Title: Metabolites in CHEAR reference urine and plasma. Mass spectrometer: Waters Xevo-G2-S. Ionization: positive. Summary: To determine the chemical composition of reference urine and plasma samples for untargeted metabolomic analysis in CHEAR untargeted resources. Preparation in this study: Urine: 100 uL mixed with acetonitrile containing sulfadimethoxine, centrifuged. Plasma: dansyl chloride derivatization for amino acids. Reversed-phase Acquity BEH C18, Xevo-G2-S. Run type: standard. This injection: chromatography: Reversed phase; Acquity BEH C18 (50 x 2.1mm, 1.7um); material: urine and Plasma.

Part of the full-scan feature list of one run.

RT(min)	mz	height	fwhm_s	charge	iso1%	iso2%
0.11	680.461	2.0e2	16	-	-	-
0.12	428.323	2.4e2	12	-	-	-
0.12	472.328	1.4e2	7	-	-	-
0.14	244.948	2.2e2	5	-	-	-
0.16	282.278	4.7e2	12	-	-	-
0.16	556.296	3.9e2	9	-	-	-
0.17	339.333	5.9e2	8	-	-	-
0.17	611.618	1.9e2	14	-	-	-
0.17	420.351	1.8e2	14	-	-	-
0.17	593.616	1.4e2	4	-	-	-
0.17	230.243	1.2e2	7	-	-	-
0.19	565.543	6.7e2	18	-	-	-
0.19	390.283	4.2e2	5	-	-	-
0.19	112.018	3.4e2	14	-	-	-
0.19	310.311	3.1e2	18	-	-	-
0.19	400.241	1.7e2	11	-	-	-
0.19	263.235	1.7e2	6	-	-	-
0.19	551.494	1.7e2	9	-	-	-
0.19	714.466	1.4e2	9	-	-	-
0.21	137.989	4.1e2	11	-	-	-
0.21	185.981	2.0e2	16	-	-	-
0.21	179.063	1.8e2	9	-	-	-
0.21	492.810	1.2e2	8	-	-	-
0.22	457.428	3.4e2	8	-	-	-
0.22	579.562	1.9e2	6	-	-	-
0.22	284.330	1.7e2	9	-	-	-
0.24	246.952	4.1e2	13	-	-	-
0.24	663.452	3.6e2	8	-	-	-
0.24	579.538	1.8e2	6	-	-	-
0.24	602.339	1.7e2	13	-	-	-
0.24	152.066	1.3e2	8	-	-	-
0.24	583.602	7.4e1	4	-	-	-
0.26	610.615	5.0e2	12	-	-	-
0.26	141.959	4.2e2	8	-	-	-
0.26	132.529	2.8e2	14	-	-	-
0.26	384.318	2.5e2	7	-	-	-
0.26	207.175	2.3e2	12	-	-	-
0.26	638.652	2.2e2	20	-	-	-
0.26	179.145	1.8e2	19	-	-	-
0.26	426.220	1.2e2	14	-	-	-
0.28	537.589	1.6e2	8	-	-	-
0.28	551.640	1.6e2	13	-	-	-
0.28	281.290	1.6e2	10	-	-	-
0.28	88.074	1.4e2	14	-	-	-
0.28	202.000	1.1e2	5	-	-	-
0.28	136.060	8.6e1	12	-	-	-
0.29	537.569	4.0e2	8	-	-	-
0.29	285.904	1.3e2	10	-	-	-
0.29	108.066	9.0e1	11	-	-	-
0.31	566.552	4.5e2	14	-	-	-
0.31	550.628	3.4e2	7	-	-	-
0.31	551.508	2.0e2	10	-	-	-
0.31	397.221	1.3e2	12	-	-	-
0.33	332.329	4.9e2	5	-	-	-
0.33	149.928	2.4e2	10	-	-	-
0.33	118.085	1.8e2	6	-	-	-
0.35	110.019	5.3e2	7	-	-	-
0.35	395.217	4.1e2	9	-	-	-
0.35	280.102	2.6e2	8	-	-	-
0.35	611.631	2.5e2	13	-	-	-
0.35	143.957	2.4e2	17	-	-	-
0.35	457.447	1.9e2	9	-	-	-
0.35	207.168	1.9e2	12	-	-	-
0.35	610.603	1.8e2	4	-	-	-
0.35	143.971	1.7e2	7	-	-	-
0.35	332.341	1.5e2	12	-	-	-
0.35	579.572	1.1e2	6	-	-	-
0.35	134.063	7.9e1	7	-	-	-
0.36	286.900	4.3e2	9	-	-	-
0.36	123.078	3.7e2	7	-	-	-
0.36	429.412	3.5e2	14	-	-	-
0.36	244.962	2.1e2	19	-	-	-
0.36	429.334	1.5e2	12	-	-	-
0.36	557.296	1.4e2	8	-	-	-
0.36	263.248	1.3e2	10	-	-	-
0.38	103.129	6.1e2	7	-	-	-
0.38	395.226	4.0e2	8	-	-	-
0.38	112.019	3.1e2	7	-	-	-
0.38	663.440	2.8e2	4	-	-	-
0.38	714.475	2.4e2	5	-	-	-
0.38	147.980	2.0e2	7	-	-	-
0.38	559.516	1.8e2	6	-	-	-
0.38	539.552	1.8e2	20	-	-	-
0.38	118.066	1.5e2	5	-	-	-
0.38	128.143	1.3e2	13	-	-	-
0.40	132.532	4.9e2	13	-	-	-
0.40	509.493	3.1e2	7	-	-	-
0.40	385.363	3.0e2	16	-	-	-
0.40	199.180	2.9e2	19	-	-	-
0.40	428.332	2.7e2	17	-	-	-
0.40	610.650	2.6e2	6	-	-	-
0.40	149.933	2.4e2	8	-	-	-
0.40	472.349	2.0e2	8	-	-	-
0.40	593.609	1.4e2	8	-	-	-
0.42	282.273	4.7e2	9	-	-	-
0.42	280.097	4.5e2	5	-	-	-
0.42	332.324	3.5e2	10	-	-	-
0.42	538.513	3.1e2	12	-	-	-
0.42	429.388	2.9e2	11	-	-	-
0.42	579.550	2.6e2	10	-	-	-
